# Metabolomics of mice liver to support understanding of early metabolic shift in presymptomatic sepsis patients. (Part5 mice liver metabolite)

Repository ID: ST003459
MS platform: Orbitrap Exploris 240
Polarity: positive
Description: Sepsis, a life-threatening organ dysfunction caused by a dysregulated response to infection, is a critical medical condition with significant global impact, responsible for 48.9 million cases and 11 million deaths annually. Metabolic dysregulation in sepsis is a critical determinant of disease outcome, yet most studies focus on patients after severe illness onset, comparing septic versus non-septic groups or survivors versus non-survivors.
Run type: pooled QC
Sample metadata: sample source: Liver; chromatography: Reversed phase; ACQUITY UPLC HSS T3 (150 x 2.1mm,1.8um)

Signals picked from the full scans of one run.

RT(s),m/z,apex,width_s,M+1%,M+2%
480,213.148,2.6e5,19,-,-
481,181.122,3.0e5,4,-,-
481,339.214,2.5e5,3,-,-
481,307.188,2.2e5,3,-,-
481,297.242,2.1e5,5,-,-
481,196.170,1.8e5,79,-,-
482,295.190,4.9e5,3,-,-
482,318.281,4.3e5,3,-,-
482,299.062,3.9e5,7,-,-
482,313.077,2.2e5,5,-,-
482,226.951,2.2e5,41,-,-
482,279.232,2.0e5,3,-,-
482,226.141,1.5e5,8,-,-
482,361.327,6.8e5,20,-,-
482,376.298,6.1e5,19,-,-
482,198.185,4.0e5,3,-,-
482,249.148,1.8e5,3,-,-
483,382.301,2.2e5,13,-,-
483,102.128,1.6e5,68,-,-
484,288.290,9.0e5,7,-,-
484,227.201,5.5e5,4,-,-
484,359.316,4.5e5,15,-,-
484,384.275,3.6e5,5,-,-
484,341.305,2.7e5,11,-,-
484,258.206,2.6e5,3,-,-
484,223.169,2.6e5,22,-,-
484,210.185,2.3e5,3,-,-
484,217.106,1.7e5,47,-,-
484,130.086,1.3e5,9,-,-
484,119.086,4.6e5,3,-,-
484,184.170,3.5e5,3,-,-
484,319.175,3.1e5,3,-,-
484,251.173,2.9e5,3,-,-
484,369.384,2.6e5,18,-,-
484,255.158,1.8e5,11,-,-
485,219.138,7.5e5,4,-,-
485,173.154,3.7e5,4,-,-
485,271.188,3.0e5,4,-,-
485,115.112,2.0e5,4,-,-
485,215.164,1.5e5,5,-,-
485,183.138,1.2e5,9,-,-
486,381.298,9.2e5,12,-,-
486,616.177,9.0e5,3,38,-
486,254.211,4.4e5,3,-,-
486,620.364,3.9e5,3,-,-
486,272.222,3.7e5,3,-,-
486,230.248,7.5e5,3,-,-
486,214.253,4.8e5,4,-,-
486,243.195,1.7e5,9,-,-
486,225.185,1.7e5,46,-,-
486,141.091,1.3e5,6,-,-
486,115.039,1.2e5,9,-,-
487,217.122,3.2e5,6,-,-
487,283.188,2.7e5,3,-,-
487,225.128,1.9e5,3,-,-
487,83.060,1.4e5,48,-,-
487,153.091,1.3e5,41,-,-
488,129.055,7.6e5,3,-,-
488,189.112,7.6e5,3,-,-
488,253.180,4.5e5,6,-,-
488,331.217,3.3e5,3,-,-
488,377.301,2.2e5,14,-,-
488,226.217,1.7e5,3,-,-
488,263.889,1.2e5,5,-,-
488,249.146,7.6e5,3,-,-
488,706.328,4.3e5,3,-,-
488,143.070,3.7e5,3,-,-
488,177.127,3.7e5,4,-,-
488,200.237,3.7e5,3,-,-
488,111.044,2.2e5,4,-,-
488,85.065,1.3e5,16,-,-
488,251.163,1.3e5,9,-,-
489,278.209,1.2e6,4,14,-
489,221.117,1.1e6,3,-,-
489,277.180,9.1e5,3,-,-
489,310.235,7.9e5,3,-,-
489,135.117,3.6e5,4,-,-
489,153.127,3.4e5,4,-,-
489,294.206,3.3e5,3,-,-
489,253.141,2.9e5,4,-,-
489,219.174,2.5e5,6,-,-
489,149.132,2.4e5,4,-,-
489,239.200,2.3e5,7,-,-
489,221.190,1.7e5,5,-,-
489,97.065,1.5e5,42,-,-
489,119.959,1.4e5,70,-,-
489,151.112,1.4e5,8,-,-
489,185.154,1.2e5,9,-,-
490,290.269,1.0e6,3,-,-
490,135.080,4.9e5,3,-,-
490,149.060,2.8e5,3,-,-
490,149.096,2.6e5,3,-,-
490,182.009,2.1e5,3,-,-
491,278.888,1.5e5,51,-,-
491,186.149,1.2e5,12,-,-
492,252.172,2.2e5,3,-,-
492,236.072,1.2e5,3,-,-
493,347.125,1.4e6,3,25,-
493,311.128,6.0e5,3,-,-
493,223.075,3.2e5,3,-,-
493,363.099,2.7e5,4,-,-
493,356.186,2.5e5,5,-,-
493,267.195,2.4e5,8,-,-
493,451.353,2.3e5,3,-,-
493,217.162,1.8e5,7,-,-
493,230.248,5.6e5,3,-,-
493,344.243,2.4e5,3,-,-
494,177.055,7.3e5,3,-,-
494,251.128,4.5e5,3,-,-
494,163.039,4.5e5,4,-,-
494,711.440,3.3e5,7,-,-
494,129.127,3.3e5,3,-,-
494,237.079,3.0e5,4,-,-
494,172.152,1.4e5,44,-,-
494,200.173,1.2e5,10,-,-
495,239.162,9.0e5,5,-,-
495,689.427,4.6e5,3,-,-
495,113.096,1.2e5,8,-,-
495,221.154,1.2e5,5,-,-
495,111.117,9.6e5,5,-,-
495,304.300,8.2e5,3,-,-
495,263.082,5.5e5,4,-,-
495,342.170,3.4e5,3,-,-
495,343.209,2.1e5,3,-,-
495,116.071,1.3e5,41,-,-
495,198.185,1.3e5,7,-,-
496,535.837,1.1e6,3,-,-
496,513.824,8.2e5,3,-,-
496,229.143,5.7e5,3,-,-
496,536.338,3.5e5,3,-,-
496,299.078,3.5e5,3,-,-
496,99.008,2.8e5,3,-,-
496,90.091,1.5e5,40,-,-
496,301.141,1.4e5,40,-,-
496,183.078,1.3e5,5,-,-
497,469.296,1.2e6,3,-,-
497,315.093,1.0e6,3,-,-
497,337.075,9.1e5,3,-,-
497,447.283,7.9e5,3,-,-
497,224.062,7.1e5,3,-,-
497,299.062,6.6e5,3,-,-
497,332.120,6.2e5,3,-,-
497,225.060,5.7e5,3,-,-
497,298.082,5.4e5,3,-,-
497,430.888,5.2e5,3,-,-
497,288.253,4.9e5,3,-,-
497,425.270,4.3e5,3,-,-
497,432.885,3.7e5,3,-,-
497,452.870,3.0e5,3,-,-
497,428.891,2.9e5,3,-,-
497,353.049,2.0e5,3,-,-
497,434.882,1.8e5,3,-,-
497,454.867,1.6e5,3,-,-
497,268.227,7.1e5,5,-,-
497,744.453,5.1e5,3,-,-
497,700.427,5.0e5,3,-,-
497,243.195,2.4e5,5,-,-
497,290.209,2.3e5,4,-,-
497,245.100,1.9e5,57,-,-
499,325.201,5.7e5,4,-,-
499,689.427,4.9e5,3,77,-
499,711.942,1.8e5,7,-,-
499,207.174,1.4e5,30,-,-
499,645.401,1.4e6,3,83,-
499,667.414,8.0e5,4,75,-
499,185.154,5.1e5,3,-,-
499,167.143,4.3e5,3,-,-
499,337.271,3.5e5,12,-,-
499,279.195,2.7e5,3,-,-
499,149.132,2.1e5,7,-,-
499,267.157,2.1e5,3,-,-
500,249.183,9.4e5,4,-,-
500,121.101,1.6e5,10,-,-
500,100.112,1.3e5,44,-,-
501,209.190,9.9e5,3,-,-
501,191.179,9.0e5,4,-,-
501,135.117,4.6e5,3,-,-
501,153.127,3.6e5,3,-,-
501,315.157,2.6e5,3,-,-
501,194.116,2.0e5,57,-,-
501,107.086,1.4e5,55,-,-
501,189.073,1.4e6,72,-,-
501,294.206,9.9e5,3,-,-
501,310.201,5.9e5,3,-,-
501,920.559,5.2e5,3,-,-
501,221.117,4.4e5,4,-,-
501,237.185,3.1e5,7,-,-
501,964.584,3.0e5,3,-,-
501,698.263,2.6e5,55,-,-
501,460.781,2.3e5,11,-,-
501,173.078,1.6e5,50,-,-
501,226.141,1.5e5,39,-,-
501,725.521,1.2e5,14,-,-
501,553.408,1.2e5,5,-,-
502,425.270,1.4e6,3,48,-
502,832.505,1.2e6,3,49,-
502,876.532,8.3e5,3,52,-
502,297.204,6.1e5,70,-,-
502,272.258,3.6e5,3,-,-
502,307.248,2.5e5,5,-,-
502,450.825,1.8e5,51,-,-
502,475.449,1.4e5,29,-,-
503,175.096,7.9e5,3,-,-
503,403.256,7.3e5,3,45,-
503,101.023,4.9e5,3,-,-
503,119.034,4.5e5,3,-,-
503,436.269,4.4e5,3,-,-
503,269.173,3.3e5,3,-,-
503,115.039,2.1e5,8,-,-
503,120.102,1.3e5,28,-,-
503,568.348,1.3e6,4,33,-
503,524.322,8.7e5,4,35,-
503,480.296,6.4e5,3,28,-
503,378.813,1.2e5,14,-,-
505,367.257,4.6e5,3,-,-
505,115.039,1.4e5,10,-,-
505,330.227,2.8e5,3,-,-
505,86.060,2.1e5,5,-,-
505,216.196,1.5e5,3,-,-
505,295.226,1.3e5,20,-,-
505,149.961,1.2e5,6,-,-
506,183.102,4.7e5,4,-,-
506,256.191,3.5e5,3,-,-
506,165.091,2.5e5,3,-,-
506,296.222,1.9e5,3,-,-
507,310.201,7.5e5,3,-,-
507,205.159,4.1e5,4,-,-
507,368.301,3.3e5,3,-,-
507,135.080,2.4e5,5,-,-
507,265.180,2.0e5,5,-,-
507,315.157,1.7e5,3,-,-
508,301.248,6.4e5,3,-,-
508,198.185,3.5e5,4,-,-
508,289.194,2.4e5,3,-,-
509,291.196,1.2e6,4,17,-
509,331.188,8.0e5,4,-,-
509,165.055,3.4e5,3,-,-
509,253.143,2.9e5,5,-,-
509,197.081,2.8e5,3,-,-
509,307.248,2.3e5,3,-,-
509,87.084,1.8e5,5,-,-
509,181.159,1.4e5,4,-,-
509,347.162,1.2e5,3,-,-
510,365.278,7.0e5,3,-,-
510,87.083,4.8e5,8,-,-
510,240.232,4.1e5,3,-,-
510,186.185,3.4e5,3,-,-
510,293.175,1.6e5,5,-,-
511,280.248,7.5e5,4,-,-
511,263.222,4.9e5,4,-,-
511,279.195,1.3e5,4,-,-
511,251.186,1.2e5,39,-,-
511,221.117,1.1e6,4,17,-
511,238.144,5.5e5,4,-,-
511,294.206,3.7e5,3,-,-
511,315.135,3.3e5,3,-,-
511,320.243,3.2e5,6,-,-
512,230.211,3.7e5,5,-,-
512,313.237,1.4e5,5,-,-
512,335.220,1.2e5,3,-,-
513,367.245,1.3e5,5,-,-
513,253.215,2.1e5,9,-,-
513,594.396,1.7e5,3,-,-
515,485.811,7.7e5,3,-,-
515,294.920,7.4e5,3,-,-
515,503.822,3.8e5,4,-,-
515,149.961,1.4e5,7,-,-
515,559.343,1.4e5,3,-,-
515,241.216,1.6e5,37,-,-
517,235.169,1.1e6,3,14,-
517,256.300,7.7e5,5,24,-
517,353.266,3.1e5,60,-,-
517,704.009,1.6e5,11,-,-
517,73.066,1.4e5,14,-,-
517,213.185,1.5e5,33,-,-
517,236.072,1.3e5,28,-,-
519,247.167,1.8e5,4,-,-
519,223.118,1.4e5,47,-,-
519,337.246,1.7e5,6,-,-
519,217.068,1.2e5,30,-,-
520,267.157,7.8e5,3,-,-
520,129.055,7.4e5,3,-,-
520,87.044,6.7e5,4,-,-
520,189.112,6.7e5,4,-,-
520,316.321,1.8e5,3,-,-
520,703.508,1.3e5,16,-,-
521,297.243,4.8e5,3,-,-
521,332.279,4.8e5,3,-,-
521,337.235,4.6e5,3,-,-
521,279.232,4.4e5,4,-,-
521,315.253,3.0e5,3,-,-
521,404.277,1.4e5,3,-,-
522,382.295,4.5e5,3,-,-
522,181.159,2.0e5,5,-,-
522,315.264,8.2e5,5,16,-
524,288.253,1.8e5,5,-,-
524,221.190,1.3e5,6,-,-
524,485.811,6.5e5,3,-,-
524,294.920,4.1e5,3,-,-
524,503.822,3.0e5,4,-,-
524,186.185,2.2e5,4,-,-
525,219.174,3.7e5,6,-,-
525,279.204,3.5e5,3,-,-
525,239.200,1.2e5,15,-,-
526,212.201,4.9e5,5,-,-
526,161.096,4.8e5,4,-,-
526,98.984,3.7e5,3,-,-
526,177.127,3.0e5,5,-,-
526,163.075,2.6e5,5,-,-
526,211.109,2.6e5,6,-,-
526,683.294,2.3e5,17,-,-
526,193.122,1.9e5,3,-,-
526,155.047,1.8e5,6,-,-
526,176.119,1.6e5,3,-,-
526,678.338,1.2e5,26,-,-
527,344.228,1.7e5,29,-,-
527,333.300,1.6e5,64,-,-
528,451.276,1.0e6,4,35,-
528,394.303,3.5e5,3,-,-
528,497.272,3.1e5,3,-,-
528,681.997,2.9e5,6,-,-
528,136.022,1.8e5,62,-,-
528,304.175,1.8e5,77,-,-
528,176.972,1.5e5,40,-,-
528,183.078,1.4e5,40,-,-
528,397.343,1.3e5,7,-,-
528,376.293,1.1e6,4,-,-
528,213.149,1.1e6,3,-,-
528,879.551,1.1e6,3,-,-
528,863.588,8.9e5,3,55,-
528,93.628,7.3e5,3,-,-
528,581.232,6.2e5,4,-,-
528,203.086,6.1e5,5,-,-
528,868.656,5.9e5,3,46,-
528,413.320,5.7e5,3,-,-
528,93.853,5.6e5,3,-,-
528,94.180,5.3e5,3,-,-
528,412.336,5.3e5,3,-,-
528,474.354,4.9e5,4,-,-
528,657.428,4.8e5,3,-,-
528,503.290,4.8e5,4,-,-
528,613.170,4.1e5,4,-,-
528,513.244,4.0e5,4,-,-
528,457.357,4.0e5,4,-,-
528,603.213,3.3e5,3,-,-
528,107.588,3.2e5,3,-,-
528,269.211,2.6e5,5,-,-
528,271.238,2.6e5,4,-,-
528,635.151,2.4e5,4,-,-
528,130.963,2.3e5,5,-,-
528,145.967,2.0e5,69,-,-
528,267.268,1.2e5,25,-,-
529,316.321,6.9e5,4,-,-
529,267.172,6.8e5,3,-,-
529,251.047,2.0e5,80,-,-
529,177.993,1.6e5,37,-,-
529,169.122,1.5e5,60,-,-
529,371.315,1.5e5,68,-,-
529,131.961,1.3e5,9,-,-
530,783.552,1.3e6,3,-,-
530,349.259,7.5e5,3,-,-
530,778.597,6.6e5,4,-,-
530,173.117,1.8e5,25,-,-
530,127.956,1.4e5,39,-,-
530,115.075,1.3e5,12,-,-
530,257.211,1.3e6,4,17,-
530,310.310,1.3e6,12,22,-
530,366.285,8.9e5,3,-,-
530,387.214,7.0e5,3,-,-
531,248.258,4.3e5,3,-,-
531,310.201,2.9e5,4,-,-
531,344.186,2.0e5,3,-,-
531,100.112,1.2e5,11,-,-
532,335.125,1.3e6,3,20,-
532,351.099,3.0e5,3,-,-
532,83.060,1.2e5,12,-,-
532,195.102,4.7e5,4,-,-
532,265.216,4.6e5,4,-,-
532,332.293,3.1e5,8,-,-
532,177.091,1.8e5,3,-,-
532,278.889,1.3e5,12,-,-
533,266.209,1.2e6,3,14,-
533,269.248,5.6e5,5,-,-
533,223.096,3.9e5,4,-,-
533,223.117,1.5e5,13,-,-
534,294.920,4.1e5,3,-,-
534,309.119,2.7e5,3,-,-
534,503.822,2.1e5,12,-,-
534,115.039,1.8e5,22,-,-
534,280.105,1.2e5,13,-,-
534,87.077,2.2e5,23,-,-
534,445.276,1.7e5,5,-,-
535,383.204,8.1e5,3,-,-
535,378.249,2.8e5,3,-,-
535,267.925,1.9e5,12,-,-
535,683.294,1.8e5,12,-,-
535,169.086,1.4e5,61,-,-
535,186.149,1.4e5,11,-,-
536,129.055,6.3e5,4,-,-
536,298.082,5.8e5,3,-,-
